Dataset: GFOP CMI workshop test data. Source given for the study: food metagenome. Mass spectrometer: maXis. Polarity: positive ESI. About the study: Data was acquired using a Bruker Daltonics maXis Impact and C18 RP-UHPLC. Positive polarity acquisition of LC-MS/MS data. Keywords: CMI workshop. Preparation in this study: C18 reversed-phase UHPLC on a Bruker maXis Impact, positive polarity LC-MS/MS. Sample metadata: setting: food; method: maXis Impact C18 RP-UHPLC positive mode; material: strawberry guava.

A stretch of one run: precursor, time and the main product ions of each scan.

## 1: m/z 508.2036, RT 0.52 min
166.0867	100
120.0809	95
167.0902	12
149.0589	9
121.0863	8
345.1343	5
131.0508	4
145.0477	3
127.0367	3

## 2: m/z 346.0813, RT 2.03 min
147.0445	100
165.0560	24
257.0343	16
237.0327	14
148.0486	12
128.9860	10
185.0455	10
219.0181	10
119.0482	8
239.0178	5

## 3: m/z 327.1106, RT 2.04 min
147.0438	100
165.0556	25
119.0499	11
148.0484	6

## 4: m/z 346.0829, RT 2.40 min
185.0802	100
153.0557	51
147.0435	33
154.0596	26
125.0587	18
165.0567	8
187.0375	8
186.0861	8
139.0402	7
155.0678	6
119.0496	5

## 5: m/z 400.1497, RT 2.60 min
305.0910	100
355.1030	94
210.0677	51
237.0285	48
313.0900	47
115.0398	41
219.0173	33
356.1040	33
201.0067	32
133.0480	29
170.9969	21
287.0784	21
145.0478	21
151.0370	18
219.0708	18
249.0263	18
85.0327	16
291.0313	16

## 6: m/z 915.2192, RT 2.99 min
287.0554	100
449.1081	66
288.0590	16
450.1118	16

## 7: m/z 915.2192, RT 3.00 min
287.0558	100
449.1084	69
288.0596	16
450.1111	16

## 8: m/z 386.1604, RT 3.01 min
177.0558	100
329.1000	21
165.0566	20
386.1618	13
123.0426	10
181.0500	9
178.0602	9
147.0461	8
227.0882	6
207.0668	6
119.0504	5
155.0720	5

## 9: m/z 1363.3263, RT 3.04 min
449.1086	100
287.0555	34
450.1123	22
288.0594	6
451.1148	5

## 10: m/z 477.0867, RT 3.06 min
287.0556	100
288.0587	20
379.0336	20
361.0225	15
343.0047	3
380.0376	3

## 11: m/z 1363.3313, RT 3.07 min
449.1090	100
287.0558	37
450.1119	22
288.0597	6
451.1143	5

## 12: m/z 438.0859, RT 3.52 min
153.0184	100
349.0365	42
303.0326	32
259.0595	29
203.0524	28
151.0396	27
167.0161	26
149.0238	22
231.0666	22
275.0385	19
287.0540	19
255.0631	17
166.0599	16
179.0338	16
139.0429	16
123.0447	16
195.0260	13
259.0301	13
